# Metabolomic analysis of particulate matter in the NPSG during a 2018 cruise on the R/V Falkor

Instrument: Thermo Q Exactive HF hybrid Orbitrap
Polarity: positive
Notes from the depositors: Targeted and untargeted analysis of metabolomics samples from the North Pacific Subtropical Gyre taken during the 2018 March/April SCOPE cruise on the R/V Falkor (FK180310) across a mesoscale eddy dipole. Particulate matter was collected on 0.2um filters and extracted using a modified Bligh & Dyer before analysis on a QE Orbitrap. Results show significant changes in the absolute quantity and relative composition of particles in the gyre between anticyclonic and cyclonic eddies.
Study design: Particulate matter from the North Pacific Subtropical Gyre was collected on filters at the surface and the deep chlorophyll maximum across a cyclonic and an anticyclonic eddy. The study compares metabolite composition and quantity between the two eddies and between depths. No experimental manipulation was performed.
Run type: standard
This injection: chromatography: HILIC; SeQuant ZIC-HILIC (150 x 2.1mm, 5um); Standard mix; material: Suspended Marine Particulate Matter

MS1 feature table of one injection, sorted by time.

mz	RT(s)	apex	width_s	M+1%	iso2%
63.027	2	1.1e5	4	-	-
69.045	5	2.5e5	4	-	-
100.040	5	2.3e5	4	-	-
97.040	5	9.3e4	7	-	-
118.069	5	6.7e4	3	-	-
62.024	5	6.3e4	3	-	-
88.023	5	4.6e4	3	-	-
80.050	7	2.2e5	22	-	-
138.969	7	1.1e5	8	-	-
115.964	8	2.6e5	4	-	-
89.035	8	2.6e5	5	-	-
186.944	8	2.4e5	5	-	-
220.119	8	2.2e5	4	-	-
236.151	8	2.2e5	4	-	-
127.062	8	2.2e5	4	-	-
155.118	8	2.1e5	4	-	-
153.102	8	2.0e5	4	-	-
189.114	8	2.0e5	4	-	-
123.092	8	1.9e5	136	-	-
175.098	8	1.7e5	4	-	-
148.087	8	1.7e5	4	-	-
155.082	8	1.6e5	4	-	-
164.082	8	1.6e5	5	-	-
232.119	8	1.5e5	4	-	-
96.081	8	1.5e5	44	-	-
134.071	8	1.3e5	4	-	-
89.108	8	1.3e5	7	-	-
191.093	8	1.3e5	5	-	-
135.067	8	1.3e5	9	-	-
137.071	8	1.2e5	4	-	-
137.107	8	1.1e5	7	-	-
96.045	8	1.1e5	10	-	-
114.055	8	9.3e4	5	-	-
251.163	8	7.8e4	6	-	-
272.970	10	2.3e5	101	-	-
173.081	10	4.1e4	7	-	-
173.117	10	3.9e4	4	-	-
339.264	12	5.0e4	46	-	-
336.238	13	7.3e4	61	-	-
222.966	13	6.2e4	21	-	-
330.191	13	5.5e4	122	-	-
122.060	13	5.5e4	27	-	-
183.161	13	5.4e4	78	-	-
306.227	13	5.3e4	33	-	-
307.195	13	5.2e4	50	-	-
350.254	13	4.8e4	33	-	-
362.254	13	4.6e4	53	-	-
266.956	13	4.6e4	13	-	-
321.211	13	4.1e4	38	-	-
346.186	14	6.0e4	90	-	-
388.233	14	4.4e4	62	-	-
136.076	15	1.1e5	34	-	-
324.077	15	4.2e4	8	-	-
320.207	16	2.6e5	90	-	-
352.233	16	2.5e5	61	-	-
350.217	16	2.0e5	90	-	-
322.222	16	6.7e4	74	-	-
130.065	16	6.5e4	32	-	-
354.099	16	5.5e4	51	-	-
365.237	16	5.4e4	24	-	-
278.196	16	5.2e4	66	-	-
464.286	16	4.8e4	40	-	-
330.228	16	4.3e4	10	-	-
338.056	16	4.3e4	17	-	-
363.221	17	4.3e4	5	-	-
108.081	18	1.4e5	39	-	-
351.221	19	4.4e4	7	-	-
332.170	20	4.9e4	85	-	-
367.094	22	2.0e5	85	-	-
116.107	22	1.9e5	187	-	-
408.259	22	1.5e5	61	-	-
149.117	22	1.3e5	157	-	-
89.060	22	4.9e4	45	-	-
228.159	22	4.3e4	20	-	-
335.189	22	3.8e4	11	-	-
420.259	22	1.1e5	127	-	-
434.275	22	5.4e4	69	-	-
106.066	22	4.8e4	19	-	-
346.222	23	1.3e5	62	-	-
147.102	23	4.4e4	21	-	-
60.064	24	4.2e4	7	-	-
364.233	26	2.7e5	78	-	-
318.191	26	2.2e5	389	-	-
362.217	26	2.1e5	129	-	-
438.270	26	7.9e4	79	-	-
242.223	26	5.6e4	77	-	-
137.107	26	4.3e4	36	-	-
332.207	27	1.2e5	116	-	-
404.228	27	5.9e4	82	-	-
149.014	27	5.4e4	49	-	-
353.236	27	5.1e4	39	-	-
332.243	27	5.1e4	43	-	-
272.186	27	4.8e4	73	-	-
478.301	27	4.8e4	23	-	-
117.091	27	3.8e4	25	-	-
344.207	28	4.8e4	59	-	-
116.118	28	3.9e4	31	-	-
390.249	29	9.5e4	66	-	-
118.123	29	5.6e4	116	-	-
381.231	29	4.0e4	37	-	-
360.238	30	6.5e4	120	-	-
406.280	30	5.3e4	48	-	-
448.291	30	4.7e4	58	-	-
374.254	30	4.7e4	47	-	-
354.212	30	4.4e4	40	-	-
290.269	30	3.9e4	18	-	-
199.181	31	4.6e4	61	-	-
251.164	31	4.3e4	45	-	-
198.149	31	4.0e4	33	-	-
358.222	31	4.0e4	13	-	-
357.098	32	2.2e5	97	-	-
153.074	32	4.8e4	99	-	-
177.091	32	4.6e4	21	-	-
163.033	32	4.2e4	32	-	-
406.244	33	8.9e4	87	-	-
363.221	33	4.7e4	56	-	-
226.144	33	3.9e4	21	-	-
319.195	34	4.0e4	20	-	-
466.301	34	3.9e4	31	-	-
318.155	37	3.9e4	10	-	-
102.022	38	4.3e4	17	-	-
418.244	39	6.2e4	119	-	-
432.259	39	5.6e4	41	-	-
313.996	39	5.2e4	79	-	-
139.050	40	4.0e4	31	-	-
275.149	40	3.9e4	6	-	-
87.092	40	2.1e5	4	-	-
376.233	40	1.3e5	127	-	-
422.275	40	9.0e4	61	-	-
299.149	40	6.4e4	89	-	-
126.103	40	5.7e4	8	-	-
327.180	40	4.6e4	25	-	-
365.237	40	4.5e4	24	-	-
253.180	40	4.3e4	36	-	-
99.092	40	4.2e4	16	-	-
448.254	40	4.2e4	56	-	-
396.223	40	4.0e4	23	-	-
398.994	42	4.8e4	44	-	-
127.050	49	4.3e4	20	-	-
60.064	51	5.1e4	75	-	-
112.062	53	6.5e4	13	-	-
106.066	54	4.3e4	39	-	-
100.113	55	9.4e4	146	-	-
126.091	55	4.0e4	22	-	-
450.270	57	6.1e4	122	-	-
311.185	57	5.6e4	130	-	-
96.056	57	4.9e4	39	-	-
96.045	57	4.8e4	60	-	-
354.212	57	4.3e4	11	-	-
165.062	58	4.6e4	70	-	-
149.133	58	4.4e4	22	-	-
160.097	58	4.2e4	47	-	-
224.128	59	5.2e4	70	-	-
216.086	59	5.1e4	17	-	-
290.269	59	4.2e4	24	-	-
318.155	59	4.2e4	48	-	-
268.155	59	4.1e4	6	-	-
271.116	59	4.1e4	6	-	-
396.223	59	4.1e4	17	-	-
172.181	60	5.4e4	27	-	-
228.159	60	5.1e4	60	-	-
402.249	60	4.8e4	59	-	-
225.123	60	4.6e4	42	-	-
163.033	60	4.2e4	13	-	-
166.071	62	3.9e4	12	-	-
226.108	65	4.1e4	13	-	-
357.191	65	4.0e4	33	-	-
198.149	66	4.7e4	30	-	-
237.987	67	4.5e4	21	-	-
101.071	72	2.4e5	4	-	-
112.087	72	1.2e5	4	-	-
137.082	72	9.2e4	6	-	-
154.098	72	9.0e4	8	-	-
150.103	72	8.9e4	30	-	-
99.092	72	7.4e4	28	-	-
138.102	72	7.4e4	82	-	-
181.109	72	6.2e4	16	-	-
193.109	72	5.3e4	5	-	-
137.107	72	5.0e4	32	-	-
220.119	72	5.0e4	5	-	-
335.189	72	4.9e4	41	-	-
294.155	72	4.9e4	39	-	-
177.114	72	4.7e4	38	-	-
175.098	72	4.7e4	15	-	-
191.093	72	4.5e4	13	-	-
193.134	72	4.3e4	18	-	-
207.124	72	4.1e4	28	-	-
192.102	72	4.0e4	24	-	-
292.139	74	4.7e4	48	-	-
354.212	74	4.0e4	8	-	-
126.091	76	4.5e4	17	-	-
149.060	76	4.5e4	18	-	-
317.160	76	4.0e4	14	-	-
273.170	76	3.9e4	6	-	-
85.077	77	1.9e5	4	-	-
73.077	77	1.7e5	9	-	-
103.087	77	1.7e5	4	-	-
102.067	77	1.0e5	12	-	-
100.040	77	4.8e4	15	-	-
226.108	77	4.1e4	5	-	-
196.133	79	5.1e4	96	-	-
277.199	82	5.0e4	100	-	-
112.084	82	4.9e4	117	-	-
196.097	82	4.9e4	78	-	-
354.940	82	4.4e4	14	-	-
275.091	82	4.0e4	21	-	-
214.144	83	4.8e4	69	-	-
287.149	83	4.7e4	87	-	-
137.071	83	3.9e4	16	-	-
271.116	84	4.2e4	20	-	-
180.044	84	4.2e4	46	-	-
228.131	84	4.0e4	19	-	-
143.082	84	4.5e4	11	-	-
220.118	84	4.3e4	13	-	-
448.254	84	4.0e4	17	-	-
134.071	84	3.9e4	9	-	-
127.050	84	3.9e4	7	-	-
197.008	85	5.3e4	48	-	-
275.149	85	4.4e4	47	-	-
434.275	85	4.4e4	11	-	-
164.082	85	3.9e4	6	-	-
102.022	86	4.4e4	36	-	-
126.091	86	3.9e4	9	-	-
105.045	87	5.0e4	79	-	-
218.103	87	4.1e4	6	-	-
251.164	88	4.4e4	12	-	-
269.011	88	3.9e4	20	-	-
278.211	89	6.0e4	121	-	-
239.022	89	5.0e4	25	-	-
376.197	89	4.6e4	85	-	-
259.118	89	4.5e4	20	-	-
88.040	89	4.3e4	6	-	-
225.123	89	4.2e4	11	-	-
163.033	89	4.1e4	9	-	-
284.295	90	5.2e4	44	-	-
278.196	90	4.3e4	12	-	-
106.065	90	3.9e4	9	-	-
279.159	93	5.2e4	16	-	-
311.282	93	4.9e4	5	-	-
226.108	93	4.0e4	14	-	-
326.271	94	1.2e5	28	-	-
306.247	94	1.0e5	7	-	-
301.216	94	8.8e4	7	-	-
133.032	94	6.9e4	5	-	-
343.227	94	5.6e4	11	-	-
340.348	94	4.8e4	18	-	-
183.161	94	3.9e4	5	-	-
349.274	96	1.5e5	9	-	-
327.277	96	1.0e5	28	-	-
309.266	96	7.3e4	25	-	-
390.345	96	6.7e4	5	-	-
361.308	96	6.3e4	7	-	-
378.264	96	6.2e4	6	-	-
415.091	96	5.9e4	4	-	-
105.954	96	4.7e4	39	-	-
377.303	96	1.9e5	16	-	-
362.314	96	1.2e5	8	-	-
322.243	96	1.1e5	14	-	-
330.264	96	9.3e4	11	-	-
273.185	96	7.8e4	6	-	-
269.211	96	7.4e4	15	-	-
308.260	96	7.4e4	27	-	-
405.334	96	7.3e4	18	-	-
269.238	96	6.7e4	4	-	-
357.280	96	5.6e4	6	-	-
295.227	96	5.6e4	11	-	-
352.248	96	5.5e4	5	-	-
249.185	96	5.4e4	18	-	-
251.201	96	4.9e4	9	-	-
317.211	96	4.6e4	7	-	-
284.227	96	4.5e4	5	-	-
304.232	96	4.4e4	5	-	-
185.154	96	4.4e4	20	-	-
291.195	96	4.3e4	6	-	-
323.222	96	4.2e4	6	-	-
406.340	97	1.3e5	9	-	-
324.255	97	1.2e5	16	-	-
422.335	97	9.0e4	21	-	-
432.238	97	6.2e4	10	-	-
289.216	97	5.8e4	11	-	-
267.122	97	5.5e4	25	-	-
445.233	97	5.5e4	6	-	-
140.004	97	4.4e4	15	-	-
159.117	97	4.2e4	18	-	-
84.045	97	4.2e4	64	-	-
147.080	97	4.1e4	6	-	-
321.243	98	1.6e5	7	-	-
288.290	98	8.1e4	23	-	-
325.262	98	6.9e4	20	-	-
297.170	98	5.5e4	116	-	-
253.180	98	5.4e4	76	-	-
548.177	98	4.9e4	6	-	-
289.165	98	4.1e4	18	-	-
106.065	98	4.0e4	6	-	-
339.253	99	1.8e5	9	-	-
192.138	99	1.3e5	9	-	-
277.180	99	1.3e5	14	-	-
323.249	99	9.3e4	17	-	-
295.190	99	8.3e4	24	-	-
370.295	99	7.5e4	15	-	-
337.238	99	4.6e4	7	-	-
267.195	99	4.4e4	9	-	-
307.227	100	2.4e5	14	20	-
505.171	100	5.2e4	4	-	-
120.972	100	4.6e4	6	-	-
126.091	100	4.3e4	9	-	-
522.197	101	1.5e5	7	-	-
158.154	101	9.3e4	31	-	-
356.248	101	7.2e4	21	-	-
102.022	101	4.5e4	12	-	-
173.081	101	4.1e4	12	-	-
137.107	101	4.1e4	6	-	-
255.159	102	2.2e5	9	-	-
272.186	102	1.2e5	7	-	-
217.107	102	1.2e5	65	-	-
357.254	102	8.9e4	21	-	-
338.237	102	8.3e4	21	-	-
183.138	102	6.2e4	180	-	-
374.254	102	6.1e4	26	-	-
239.164	102	5.9e4	124	-	-
325.201	102	5.3e4	118	-	-
158.027	102	4.9e4	32	-	-
389.123	103	2.1e5	7	-	-
276.159	103	1.5e5	10	-	-
163.133	103	7.3e4	4	-	-
149.060	103	6.7e4	33	-	-
386.290	103	6.1e4	17	-	-
179.143	103	5.9e4	136	-	-
293.211	103	5.4e4	15	-	-
149.133	103	5.2e4	63	-	-
221.153	103	3.8e4	7	-	-
223.097	104	2.6e5	10	-	-
241.107	104	1.8e5	9	-	-
371.113	104	1.6e5	6	-	-
406.150	104	1.2e5	6	-	-
225.148	104	6.3e4	139	-	-
154.123	104	5.4e4	119	-	-
192.102	104	4.2e4	9	-	-
376.296	105	8.5e4	19	-	-
421.329	105	7.1e4	21	-	-
572.307	105	6.1e4	7	-	-
151.148	105	5.9e4	80	-	-
160.097	106	1.0e5	7	-	-
361.282	106	6.0e4	18	-	-
392.289	106	5.7e4	27	-	-
125.091	106	5.0e4	43	-	-
360.276	107	1.4e5	10	-	-
341.259	107	1.0e5	21	-	-
177.127	107	8.0e4	430	-	-
394.304	107	7.5e4	19	-	-
359.269	107	7.5e4	9	-	-
209.154	107	7.4e4	70	-	-
311.222	107	6.6e4	15	-	-
400.160	107	5.3e4	5	-	-
167.154	107	5.2e4	122	-	-
124.038	107	4.7e4	68	-	-
342.266	108	1.9e5	23	-	-
241.154	108	1.3e5	392	-	-
343.272	108	1.1e5	32	-	-
476.306	108	1.1e5	8	-	-
520.332	108	7.1e4	6	-	-
393.298	108	6.1e4	19	-	-
339.243	108	5.6e4	27	-	-
256.263	108	5.3e4	108	-	-
340.250	108	5.0e4	13	-	-
260.186	108	4.3e4	7	-	-
197.008	108	4.2e4	12	-	-
434.238	108	4.2e4	11	-	-
420.321	108	4.0e4	8	-	-
267.159	108	9.3e4	375	-	-
360.201	108	6.1e4	181	-	-
366.249	108	4.3e4	11	-	-
73.077	108	4.3e4	9	-	-
228.131	108	3.9e4	5	-	-
432.280	109	1.7e5	8	-	-
357.154	109	9.1e4	10	-	-
243.159	109	4.5e4	13	-	-
388.254	110	2.4e5	8	-	-
409.119	110	1.0e5	8	-	-
99.092	110	7.5e4	21	-	-
193.144	110	5.5e4	5	-	-
670.213	110	5.4e4	7	-	-
251.164	110	5.1e4	36	-	-
637.308	110	4.6e4	6	-	-
318.155	110	4.5e4	23	-	-
97.040	110	4.2e4	11	-	-
241.118	111	9.2e4	10	-	-
374.217	112	5.9e4	130	-	-
335.190	112	4.6e4	21	-	-
305.049	113	1.2e5	8	-	-
346.063	113	9.0e4	9	-	-
133.032	113	7.6e4	6	-	-
147.117	113	6.6e4	365	-	-
300.093	113	6.0e4	5	-	-
396.320	113	5.8e4	15	-	-
207.138	113	5.4e4	153	-	-
191.107	113	5.1e4	59	-	-
127.112	113	4.5e4	68	-	-
155.107	114	2.2e5	495	-	-
397.119	114	1.3e5	6	-	-
